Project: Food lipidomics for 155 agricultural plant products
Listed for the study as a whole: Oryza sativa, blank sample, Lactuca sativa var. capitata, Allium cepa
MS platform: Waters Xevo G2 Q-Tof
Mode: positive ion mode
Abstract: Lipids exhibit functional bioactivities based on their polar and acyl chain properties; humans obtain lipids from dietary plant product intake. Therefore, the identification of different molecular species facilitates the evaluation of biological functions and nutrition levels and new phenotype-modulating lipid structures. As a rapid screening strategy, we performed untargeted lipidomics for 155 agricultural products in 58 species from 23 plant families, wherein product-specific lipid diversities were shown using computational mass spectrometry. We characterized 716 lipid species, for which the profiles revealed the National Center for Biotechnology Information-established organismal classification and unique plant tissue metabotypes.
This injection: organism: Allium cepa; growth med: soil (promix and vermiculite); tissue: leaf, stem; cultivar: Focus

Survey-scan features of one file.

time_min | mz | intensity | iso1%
12.20 | 536.434 | 3.9e2 | -
12.21 | 690.503 | 5.6e2 | -
12.21 | 714.488 | 5.0e2 | -
12.22 | 971.923 | 4.3e2 | -
12.22 | 371.314 | 2.6e2 | -
12.22 | 537.440 | 2.7e2 | -
12.22 | 392.295 | 2.7e2 | -
12.23 | 970.913 | 4.3e2 | -
12.24 | 241.190 | 6.4e2 | -
12.24 | 970.944 | 4.2e2 | -
12.24 | 695.491 | 3.6e2 | -
12.24 | 782.567 | 7.1e2 | -
12.24 | 111.091 | 4.4e2 | -
12.24 | 971.959 | 2.8e2 | -
12.25 | 871.582 | 9.2e2 | -
12.25 | 536.439 | 4.5e2 | -
12.25 | 715.502 | 2.8e2 | -
12.26 | 279.158 | 5.4e2 | -
12.26 | 125.105 | 3.9e2 | -
12.26 | 714.511 | 5.8e2 | -
12.26 | 169.131 | 3.7e2 | -
12.26 | 1263.179 | 3.4e2 | -
12.27 | 158.155 | 3.6e2 | -
12.27 | 712.480 | 3.4e2 | -
12.27 | 130.051 | 2.7e2 | -
12.27 | 391.282 | 1.5e3 | 29
12.27 | 427.375 | 4.3e2 | -
12.27 | 688.494 | 3.0e2 | -
12.28 | 167.034 | 4.1e2 | -
12.28 | 392.276 | 2.9e2 | -
12.29 | 207.165 | 3.3e2 | -
12.29 | 714.525 | 3.0e2 | -
12.29 | 118.086 | 2.7e2 | -
12.30 | 783.580 | 2.8e2 | -
12.30 | 750.806 | 2.6e2 | -
12.30 | 893.545 | 3.9e2 | -
12.31 | 170.129 | 1.1e3 | 16
12.31 | 338.342 | 3.9e2 | -
12.31 | 129.103 | 4.9e2 | -
12.31 | 171.151 | 4.2e2 | -
12.31 | 872.574 | 4.2e2 | -
12.32 | 690.511 | 5.5e2 | -
12.32 | 871.554 | 5.3e2 | -
12.32 | 758.569 | 4.5e2 | -
12.32 | 207.157 | 4.4e2 | -
12.32 | 714.515 | 4.4e2 | -
12.32 | 688.495 | 2.9e2 | -
12.33 | 190.957 | 8.0e2 | -
12.33 | 167.030 | 3.1e2 | -
12.33 | 279.162 | 2.6e2 | -
12.33 | 279.147 | 3.0e2 | -
12.33 | 536.443 | 3.0e2 | -
12.34 | 697.475 | 5.8e2 | -
12.34 | 241.201 | 5.7e2 | -
12.35 | 118.089 | 2.7e2 | -
12.35 | 871.565 | 7.1e2 | -
12.36 | 688.482 | 3.7e2 | -
12.36 | 111.091 | 3.3e2 | -
12.36 | 188.959 | 6.3e2 | -
12.36 | 129.100 | 5.1e2 | -
12.36 | 690.499 | 4.8e2 | -
12.37 | 167.033 | 5.5e2 | -
12.37 | 536.432 | 5.2e2 | -
12.37 | 894.554 | 2.6e2 | -
12.37 | 149.930 | 1.3e3 | -
12.37 | 691.491 | 2.7e2 | -
12.38 | 695.461 | 2.6e2 | -
12.39 | 139.047 | 5.7e2 | -
12.39 | 712.505 | 4.1e2 | -
12.39 | 536.440 | 2.8e2 | -
12.39 | 171.147 | 3.2e2 | -
12.39 | 894.543 | 2.6e2 | -
12.40 | 190.962 | 6.0e2 | -
12.40 | 413.265 | 2.8e2 | -
12.41 | 279.161 | 6.3e2 | -
12.41 | 714.506 | 5.5e2 | -
12.41 | 688.497 | 3.7e2 | -
12.41 | 907.519 | 3.6e2 | -
12.42 | 190.959 | 6.5e2 | -
12.42 | 758.547 | 2.8e2 | -
12.42 | 413.272 | 2.8e2 | -
12.43 | 188.950 | 8.5e2 | -
12.43 | 695.471 | 3.6e2 | -
12.43 | 171.150 | 3.8e2 | -
12.43 | 219.177 | 3.5e2 | -
12.43 | 111.088 | 5.7e2 | -
12.43 | 338.341 | 4.9e2 | -
12.44 | 871.554 | 6.6e2 | -
12.44 | 690.521 | 5.7e2 | -
12.44 | 158.148 | 5.6e2 | -
12.44 | 893.538 | 3.8e2 | -
12.45 | 149.023 | 9.6e2 | -
12.45 | 209.082 | 3.4e2 | -
12.45 | 782.560 | 3.1e2 | -
12.45 | 413.270 | 2.7e2 | -
12.45 | 188.956 | 9.8e2 | -
12.45 | 392.290 | 5.4e2 | -
12.45 | 872.573 | 4.2e2 | -
12.46 | 170.137 | 2.9e2 | -
12.46 | 129.101 | 5.2e2 | -
12.46 | 155.114 | 3.4e2 | -
12.46 | 688.507 | 3.1e2 | -
12.47 | 279.156 | 5.1e2 | -
12.47 | 274.275 | 2.8e2 | -
12.48 | 190.956 | 8.0e2 | -
12.48 | 871.599 | 7.7e2 | 84
12.48 | 111.091 | 3.5e2 | -
12.49 | 118.087 | 5.2e2 | -
12.49 | 688.478 | 2.6e2 | -
12.49 | 199.165 | 2.6e2 | -
12.49 | 188.958 | 9.2e2 | -
12.50 | 758.581 | 3.9e2 | -
12.51 | 338.327 | 6.8e2 | -
12.51 | 371.311 | 2.8e2 | -
12.51 | 716.491 | 2.7e2 | -
12.52 | 894.543 | 2.8e2 | 82
12.53 | 149.023 | 7.3e2 | -
12.53 | 338.347 | 3.5e2 | -
12.53 | 129.104 | 2.9e2 | -
12.54 | 147.927 | 7.1e2 | -
12.54 | 241.204 | 4.7e2 | -
12.54 | 171.151 | 3.8e2 | -
12.55 | 167.035 | 4.5e2 | -
12.55 | 279.164 | 3.0e2 | -
12.56 | 714.505 | 5.6e2 | 56
12.57 | 207.159 | 3.8e2 | -
12.57 | 392.290 | 4.6e2 | -
12.57 | 169.133 | 3.2e2 | -
12.58 | 691.508 | 4.1e2 | -
12.59 | 758.572 | 5.9e2 | -
12.60 | 241.200 | 3.3e2 | -
12.60 | 758.558 | 3.0e2 | -
12.60 | 170.129 | 1.2e3 | -
12.60 | 149.025 | 7.4e2 | -
12.61 | 690.515 | 6.8e2 | -
12.62 | 114.093 | 2.6e2 | -
12.63 | 111.095 | 3.7e2 | -
12.63 | 130.052 | 3.0e2 | -
12.63 | 714.497 | 8.7e2 | -
12.64 | 690.500 | 7.1e2 | -
12.64 | 118.087 | 5.5e2 | -
12.64 | 241.204 | 5.3e2 | -
12.64 | 695.479 | 4.0e2 | -
12.65 | 392.287 | 3.7e2 | -
12.66 | 716.534 | 2.8e2 | -
12.66 | 118.091 | 2.8e2 | -
12.66 | 171.152 | 3.4e2 | -
12.66 | 690.506 | 8.5e2 | -
12.66 | 689.498 | 2.7e2 | -
12.67 | 207.157 | 2.6e2 | -
12.68 | 190.958 | 9.7e2 | -
12.68 | 129.103 | 4.3e2 | -
12.68 | 695.472 | 2.7e2 | -
12.69 | 712.484 | 3.8e2 | -
12.69 | 673.493 | 2.9e2 | -
12.69 | 125.110 | 2.6e2 | -
12.70 | 714.507 | 8.7e2 | -
12.70 | 149.026 | 9.3e2 | -
12.71 | 147.933 | 1.4e3 | -
12.71 | 129.106 | 4.5e2 | -
12.72 | 392.290 | 2.7e2 | -
12.73 | 695.452 | 3.9e2 | -
12.73 | 575.488 | 2.7e2 | -
12.73 | 149.933 | 9.5e2 | -
12.73 | 715.505 | 3.7e2 | -
12.73 | 691.513 | 3.6e2 | -
12.74 | 690.501 | 1.2e3 | -
12.74 | 719.459 | 2.6e2 | -
12.76 | 241.203 | 3.6e2 | -
12.76 | 147.931 | 8.9e2 | -
12.76 | 207.157 | 2.6e2 | -
12.76 | 190.956 | 6.7e2 | -
12.76 | 712.488 | 3.4e2 | -
12.77 | 688.485 | 5.7e2 | -
12.77 | 391.290 | 6.0e2 | -
12.77 | 215.030 | 4.9e2 | -
12.77 | 118.091 | 4.3e2 | -
12.77 | 697.496 | 3.5e2 | -
12.78 | 673.476 | 3.8e2 | -
12.78 | 690.518 | 1.1e3 | -
12.78 | 713.508 | 5.7e2 | -
12.78 | 691.499 | 4.6e2 | -
12.79 | 715.509 | 4.1e2 | -
12.79 | 188.960 | 8.8e2 | -
12.79 | 111.093 | 3.1e2 | -
12.80 | 575.507 | 2.6e2 | -
12.81 | 190.951 | 7.0e2 | -
12.82 | 697.498 | 3.2e2 | -
12.82 | 689.485 | 2.8e2 | -
12.83 | 207.159 | 2.8e2 | -
12.83 | 575.496 | 2.6e2 | -
12.84 | 111.091 | 2.8e2 | -
12.85 | 241.204 | 2.8e2 | -
12.85 | 149.028 | 2.7e2 | -
12.85 | 171.150 | 5.9e2 | -
12.86 | 190.960 | 8.2e2 | -
12.86 | 118.086 | 6.7e2 | -
12.86 | 716.507 | 6.0e2 | -
12.86 | 691.513 | 5.1e2 | -
12.86 | 186.040 | 3.1e2 | -
12.87 | 714.496 | 6.9e2 | -
12.89 | 241.203 | 3.4e2 | -
12.89 | 715.526 | 3.3e2 | -
12.90 | 167.017 | 3.0e2 | -
12.91 | 241.705 | 2.6e2 | -
12.91 | 690.504 | 9.9e2 | -
12.91 | 219.092 | 2.6e2 | -
12.92 | 200.060 | 6.1e2 | -
12.93 | 118.086 | 7.9e2 | -
12.94 | 758.567 | 7.4e2 | 18
12.94 | 144.983 | 3.6e2 | -
12.94 | 391.287 | 3.2e2 | -
12.94 | 691.488 | 2.8e2 | -
12.95 | 129.100 | 3.0e2 | -
12.95 | 190.964 | 5.4e2 | -
12.96 | 188.961 | 8.7e2 | -
12.96 | 782.567 | 3.7e2 | -
12.96 | 792.561 | 3.2e2 | -
12.98 | 125.985 | 5.3e2 | -
12.99 | 144.983 | 3.7e2 | -
13.00 | 140.003 | 2.8e2 | -
13.00 | 171.152 | 3.8e2 | -
13.01 | 170.122 | 6.2e2 | -
13.02 | 118.086 | 5.5e2 | -
13.03 | 188.958 | 8.7e2 | -
13.03 | 690.495 | 4.8e2 | -
13.03 | 714.498 | 5.6e2 | -
13.03 | 200.063 | 4.5e2 | -
13.03 | 171.149 | 4.5e2 | -
13.05 | 190.957 | 1.0e3 | -
13.05 | 200.059 | 6.6e2 | -
13.05 | 690.506 | 3.8e2 | -
13.05 | 207.162 | 2.6e2 | -
13.06 | 186.049 | 3.7e2 | -
13.07 | 391.289 | 3.3e2 | -
13.08 | 200.059 | 5.1e2 | -
13.08 | 205.075 | 3.3e2 | -
13.09 | 188.960 | 7.4e2 | -
13.09 | 170.129 | 4.7e2 | -
13.10 | 712.501 | 2.6e2 | -
13.11 | 171.146 | 3.2e2 | -
13.12 | 167.017 | 3.0e2 | -
13.12 | 170.132 | 8.7e2 | -
13.12 | 125.984 | 3.0e2 | -
13.13 | 207.164 | 2.8e2 | -
13.17 | 792.556 | 7.1e2 | -
13.18 | 118.089 | 9.9e2 | -
13.18 | 170.130 | 5.9e2 | -
13.18 | 200.060 | 3.0e2 | -
13.19 | 714.503 | 4.5e2 | -
13.19 | 186.046 | 3.4e2 | -
13.20 | 149.932 | 1.0e3 | -
13.20 | 188.959 | 6.2e2 | -
13.25 | 190.958 | 8.5e2 | -
13.26 | 190.961 | 5.9e2 | -
13.27 | 129.104 | 3.2e2 | -
13.27 | 200.059 | 3.7e2 | -
13.29 | 188.962 | 5.8e2 | -
13.30 | 170.127 | 4.5e2 | -
13.30 | 103.961 | 3.5e2 | -
13.30 | 105.956 | 4.0e2 | -
13.32 | 118.087 | 5.7e2 | -
13.32 | 181.026 | 4.0e2 | -
13.32 | 186.037 | 3.3e2 | -
13.33 | 188.957 | 1.1e3 | -
13.33 | 170.131 | 5.0e2 | -
13.34 | 197.000 | 3.0e2 | -
13.36 | 171.152 | 3.8e2 | -
13.37 | 171.136 | 3.1e2 | -
13.41 | 149.027 | 3.3e2 | -
13.42 | 197.003 | 5.6e2 | -
13.42 | 155.974 | 4.2e2 | -
13.43 | 103.956 | 1.0e3 | -
13.44 | 195.137 | 3.1e2 | -
13.45 | 241.205 | 3.4e2 | -
13.45 | 391.289 | 2.8e2 | -
13.46 | 147.935 | 6.5e2 | -
13.49 | 391.283 | 3.6e2 | -
13.49 | 111.091 | 2.9e2 | -
13.49 | 149.932 | 5.8e2 | -
13.51 | 318.147 | 2.8e2 | -
13.51 | 188.958 | 6.9e2 | -
13.51 | 190.961 | 5.5e2 | -
13.51 | 145.989 | 3.1e2 | -
13.53 | 171.150 | 4.0e2 | -
13.53 | 197.000 | 2.8e2 | -
13.54 | 171.145 | 3.2e2 | -
13.54 | 147.934 | 7.9e2 | -
13.55 | 241.191 | 5.4e2 | -
13.56 | 147.933 | 6.6e2 | -
13.57 | 190.957 | 5.7e2 | -
13.61 | 149.933 | 8.8e2 | -
13.61 | 182.982 | 4.1e2 | -
13.61 | 103.948 | 3.0e2 | -
13.62 | 155.974 | 2.8e2 | -
13.62 | 118.091 | 2.7e2 | -
13.63 | 170.129 | 5.3e2 | -
13.63 | 182.987 | 2.7e2 | -
13.64 | 129.093 | 2.8e2 | -
13.64 | 188.957 | 8.2e2 | -
13.65 | 149.928 | 6.7e2 | -
13.65 | 149.019 | 2.7e2 | -
13.66 | 258.117 | 2.8e2 | -
13.66 | 190.959 | 5.1e2 | -
13.67 | 155.104 | 3.2e2 | -
13.67 | 155.972 | 2.8e2 | -
13.68 | 170.132 | 3.8e2 | -
13.70 | 105.954 | 3.5e2 | -
13.70 | 188.960 | 6.0e2 | -
13.71 | 196.997 | 5.2e2 | -
13.71 | 103.956 | 5.0e2 | -
13.73 | 149.930 | 6.5e2 | -
13.74 | 197.006 | 2.8e2 | -
13.75 | 118.087 | 7.6e2 | -
13.76 | 149.933 | 8.8e2 | -
13.76 | 170.128 | 5.6e2 | -
13.78 | 190.956 | 6.0e2 | -
13.80 | 170.132 | 3.2e2 | -
13.80 | 145.985 | 6.1e2 | -
13.82 | 149.930 | 1.0e3 | -
13.83 | 129.103 | 3.1e2 | -
13.83 | 147.931 | 8.3e2 | -
13.86 | 190.960 | 4.3e2 | -
13.87 | 149.929 | 1.1e3 | -
13.88 | 207.158 | 2.8e2 | -
13.90 | 146.984 | 5.7e2 | 12
13.92 | 147.930 | 9.7e2 | -
13.92 | 118.084 | 4.3e2 | -
13.92 | 196.998 | 6.9e2 | -
13.92 | 171.146 | 3.7e2 | -
13.92 | 103.953 | 3.2e2 | -
13.94 | 188.955 | 8.4e2 | -
13.94 | 103.957 | 6.0e2 | -
13.94 | 190.959 | 8.7e2 | -
13.97 | 118.088 | 3.5e2 | -
13.98 | 145.985 | 2.7e2 | -
13.99 | 241.206 | 2.7e2 | -
13.99 | 155.975 | 2.7e2 | -
14.02 | 177.056 | 2.6e2 | -
14.04 | 155.970 | 2.7e2 | -
14.04 | 182.990 | 2.6e2 | -
14.07 | 149.931 | 7.8e2 | -
14.07 | 190.947 | 3.4e2 | -
14.10 | 188.959 | 9.0e2 | -
14.10 | 172.958 | 3.4e2 | -
14.10 | 190.961 | 5.7e2 | -
14.10 | 171.150 | 3.3e2 | -
14.11 | 103.953 | 6.5e2 | -
14.16 | 155.973 | 2.8e2 | -
14.19 | 207.157 | 2.6e2 | -
14.19 | 149.935 | 5.4e2 | -
14.19 | 197.002 | 3.2e2 | -
14.20 | 215.020 | 3.2e2 | -
14.21 | 171.148 | 3.5e2 | -
14.21 | 241.205 | 3.1e2 | -
14.21 | 103.953 | 2.7e2 | -
14.22 | 190.957 | 9.9e2 | -
14.23 | 155.975 | 2.7e2 | -
14.24 | 147.925 | 5.7e2 | -
14.24 | 118.085 | 5.8e2 | -
14.27 | 170.128 | 7.1e2 | -
14.27 | 139.046 | 3.0e2 | -
14.29 | 155.979 | 2.9e2 | -
14.29 | 190.955 | 7.7e2 | -
14.30 | 207.159 | 2.9e2 | -
14.34 | 190.962 | 5.5e2 | -
14.34 | 155.974 | 3.4e2 | -
14.35 | 197.001 | 4.2e2 | -
14.35 | 147.936 | 3.3e2 | -
14.36 | 170.131 | 4.7e2 | -
14.38 | 118.086 | 5.4e2 | 15
14.38 | 171.149 | 2.9e2 | -
14.39 | 171.145 | 3.6e2 | -
14.40 | 190.959 | 6.5e2 | -
14.41 | 118.085 | 7.0e2 | -
14.42 | 103.957 | 4.4e2 | -
14.42 | 147.929 | 5.7e2 | -
14.44 | 149.935 | 4.5e2 | -
14.45 | 146.977 | 1.1e3 | -
14.45 | 149.923 | 4.4e2 | -
14.47 | 149.024 | 3.0e2 | -
14.48 | 170.131 | 5.3e2 | -
14.48 | 103.951 | 3.2e2 | -
14.48 | 196.996 | 3.2e2 | -
